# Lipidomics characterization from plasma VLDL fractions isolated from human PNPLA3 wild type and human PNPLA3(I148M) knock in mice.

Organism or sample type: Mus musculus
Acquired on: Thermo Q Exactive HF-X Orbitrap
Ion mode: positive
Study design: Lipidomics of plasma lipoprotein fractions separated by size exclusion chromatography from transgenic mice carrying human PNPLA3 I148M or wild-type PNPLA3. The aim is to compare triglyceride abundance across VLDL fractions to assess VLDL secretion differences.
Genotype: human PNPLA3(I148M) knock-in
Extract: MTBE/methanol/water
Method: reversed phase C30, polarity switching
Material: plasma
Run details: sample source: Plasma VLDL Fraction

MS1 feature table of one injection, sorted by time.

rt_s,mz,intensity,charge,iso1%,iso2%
773,309.2034,1.7e5,-,-,-
773,270.2427,1.7e5,-,-,-
773,301.1621,1.6e5,-,-,-
773,227.1003,1.5e5,-,-,-
773,203.1502,1.5e5,-,-,-
774,744.6749,2.6e5,-,-,-
774,281.1220,2.4e5,-,-,-
774,666.4635,2.2e5,-,-,-
774,221.1759,2.1e5,-,-,-
774,261.1310,2.1e5,-,-,-
774,765.5372,2.0e5,-,-,-
774,214.1801,2.0e5,-,-,-
774,219.1452,1.9e5,-,-,-
774,784.5010,1.9e5,-,-,-
774,700.6402,1.8e5,-,-,-
774,374.3030,1.7e5,-,-,-
774,453.3981,1.4e5,-,-,-
774,733.5074,4.2e5,1,53,-
774,288.9219,1.9e5,-,-,-
774,750.5278,1.9e5,-,-,-
774,740.5784,1.7e5,-,-,-
774,702.4144,1.7e5,-,-,-
775,665.5995,1.8e5,-,-,-
775,455.3777,1.6e5,-,-,-
775,476.3066,1.3e5,-,-,-
776,776.5482,5.0e5,-,-,-
776,728.4693,1.9e5,-,-,-
776,227.1867,1.9e5,-,-,-
777,721.5080,4.6e5,1,40,-
777,749.5256,4.5e5,-,-,-
777,736.5072,4.0e5,-,-,-
777,701.4106,3.9e5,-,-,-
777,833.5706,3.5e5,-,-,-
777,722.5290,3.1e5,-,-,-
777,221.1396,3.0e5,-,-,-
777,364.3422,2.2e5,-,-,-
777,721.6215,2.1e5,-,-,-
777,699.6401,2.1e5,-,-,-
777,244.1656,1.8e5,-,-,-
777,437.3607,1.5e5,-,-,-
778,215.1255,5.8e5,-,-,-
778,792.5443,4.1e5,1,46,-
778,269.1721,2.3e5,-,-,-
778,351.3298,2.0e5,-,-,-
778,328.2538,1.8e5,-,-,-
778,255.2179,1.5e5,-,-,-
778,245.1721,1.5e5,-,-,-
778,338.2175,1.5e5,-,-,-
778,816.5923,1.4e5,-,-,-
778,257.1361,1.4e5,-,-,-
779,819.5553,2.7e5,-,-,-
779,331.1125,2.1e5,-,-,-
779,265.1658,1.8e5,-,-,-
779,294.9390,1.6e5,-,-,-
780,802.4987,4.1e5,-,-,-
780,399.3082,2.5e5,-,-,-
780,213.1097,2.4e5,-,-,-
780,737.5103,2.3e5,-,-,-
780,235.1551,1.7e5,-,-,-
780,257.1723,1.4e5,-,-,-
780,533.5414,1.4e5,-,-,-
780,420.3320,1.3e5,-,-,-
780,224.1501,1.3e5,-,-,-
781,708.5122,3.5e5,1,61,-
781,214.1300,2.4e5,-,-,-
781,215.0791,2.0e5,-,-,-
781,255.1064,1.8e5,-,-,-
781,268.1762,1.6e5,-,-,-
781,212.1587,1.5e5,-,-,-
781,277.0694,1.3e5,-,-,-
782,276.1190,2.5e5,-,-,-
782,213.0868,2.3e5,-,-,-
782,203.1391,1.8e5,-,-,-
782,329.1934,1.7e5,-,-,-
782,248.1242,1.5e5,-,-,-
782,226.1299,1.4e5,-,-,-
782,290.2338,1.4e5,-,-,-
782,214.0500,1.3e5,-,-,-
783,226.9514,2.0e5,-,-,-
783,295.1878,1.8e5,-,-,-
783,308.2434,1.3e5,-,-,-
783,513.4195,1.7e5,-,-,-
784,304.2493,2.5e5,-,-,-
784,341.1933,1.9e5,-,-,-
784,204.1595,1.4e5,-,-,-
785,720.5544,3.4e5,-,-,-
785,814.7163,1.9e5,-,-,-
785,717.5906,1.9e5,-,-,-
785,350.2666,1.7e5,-,-,-
786,512.3016,2.3e5,-,-,-
786,277.1407,2.0e5,-,-,-
786,585.4772,1.8e5,-,-,-
786,258.1561,1.7e5,-,-,-
786,266.1728,1.6e5,-,-,-
786,252.1810,1.5e5,-,-,-
786,257.1607,1.5e5,-,-,-
787,745.6934,2.7e5,-,-,-
787,703.5403,2.3e5,-,-,-
787,204.1174,2.0e5,-,-,-
787,381.1494,1.9e5,-,-,-
787,839.5979,1.6e5,-,-,-
787,225.0652,1.6e5,-,-,-
787,268.1400,1.4e5,-,-,-
788,843.5845,5.6e5,-,-,-
788,454.3133,3.1e5,-,-,-
788,761.6881,2.9e5,-,-,-
788,336.3258,2.2e5,-,-,-
788,228.1170,1.5e5,-,-,-
789,224.9296,3.9e5,-,-,-
789,1152.4016,3.8e5,-,-,-
789,975.6273,3.3e5,-,-,-
789,343.1540,2.4e5,-,-,-
789,315.1225,2.1e5,-,-,-
789,302.2338,1.3e5,-,-,-
790,773.0896,5.1e5,-,-,-
790,911.5701,3.7e5,-,-,-
790,466.4049,3.6e5,-,-,-
790,891.6524,3.3e5,-,-,-
790,1140.9075,2.8e5,2,189,-
790,240.1453,2.1e5,-,-,-
790,301.4865,1.8e5,-,-,-
790,309.1304,1.6e5,-,-,-
791,909.5468,6.3e5,1,62,-
791,791.5708,5.6e5,-,-,-
791,797.6501,5.5e5,1,54,-
791,915.6106,1.9e5,-,-,-
791,350.2983,1.7e5,-,-,-
791,719.6492,1.6e5,-,-,-
791,742.5402,5.2e5,-,-,-
791,753.4888,4.1e5,-,-,-
791,224.9262,3.2e5,-,-,-
791,844.5872,3.0e5,-,-,-
792,912.5794,2.5e5,-,-,-
793,557.4460,2.1e5,-,-,-
793,297.1671,1.7e5,-,-,-
793,313.1620,1.6e5,-,-,-
793,384.3473,1.5e5,-,-,-
794,637.6256,2.3e5,-,-,-
794,835.6062,2.2e5,-,-,-
794,325.1983,1.9e5,-,-,-
794,665.5985,1.8e5,-,-,-
795,725.6890,3.3e5,-,-,-
795,801.4961,3.0e5,-,-,-
795,837.5926,2.9e5,-,-,-
795,230.2479,2.3e5,-,-,-
795,687.4441,2.1e5,-,-,-
795,714.6586,1.8e5,-,-,-
795,258.1561,1.8e5,-,-,-
796,726.6126,2.8e5,-,-,-
796,785.6824,2.5e5,-,-,-
796,875.7580,2.1e5,-,-,-
796,751.6347,1.9e5,-,-,-
796,721.5086,1.8e5,-,-,-
796,210.1602,1.5e5,-,-,-
797,735.6383,2.3e5,-,-,-
797,814.7156,2.1e5,1,76,-
797,701.4090,1.5e5,-,-,-
798,774.5462,2.3e5,-,-,-
798,409.2550,1.6e5,-,-,-
798,343.1541,1.8e5,-,-,-
798,281.1722,1.7e5,-,-,-
798,761.6758,1.6e5,-,-,-
798,283.1875,1.5e5,-,-,-
799,392.2881,1.3e5,-,-,-
800,880.5925,2.7e5,-,-,-
800,659.6047,1.8e5,-,-,-
800,536.6139,1.5e5,-,-,-
800,267.1931,1.4e5,-,-,-
801,744.6728,2.3e5,-,-,-
801,268.1398,1.9e5,-,-,-
801,294.2278,1.5e5,-,-,-
802,231.1351,1.4e5,-,-,-
802,302.3053,1.3e5,-,-,-
802,240.1809,1.3e5,-,-,-
803,425.2873,1.8e5,-,-,-
803,1073.3089,1.5e5,1,93,-
804,682.5413,3.9e5,1,50,-
805,321.2643,1.3e5,-,-,-
806,366.1395,1.6e5,-,-,-
806,283.2129,1.4e5,-,-,-
806,256.0869,1.4e5,-,-,-
806,207.1493,1.3e5,-,-,-
806,255.1450,1.3e5,-,-,-
806,807.6378,2.2e5,-,-,-
806,822.6012,2.2e5,-,-,-
806,497.4247,1.7e5,-,-,-
807,668.6185,2.7e5,-,-,-
807,369.2978,1.7e5,-,-,-
807,256.1907,1.3e5,-,-,-
807,228.1457,1.3e5,-,-,-
808,733.5495,3.5e5,1,36,-
808,281.1221,1.8e5,-,-,-
808,541.4511,1.4e5,-,-,-
808,550.5394,1.4e5,-,-,-
808,665.5987,1.3e5,-,-,-
808,302.2337,1.2e5,-,-,-
809,570.5476,1.8e5,-,-,-
810,710.5613,2.9e5,-,-,-
810,823.6055,1.3e5,-,-,-
811,202.1382,1.6e5,-,-,-
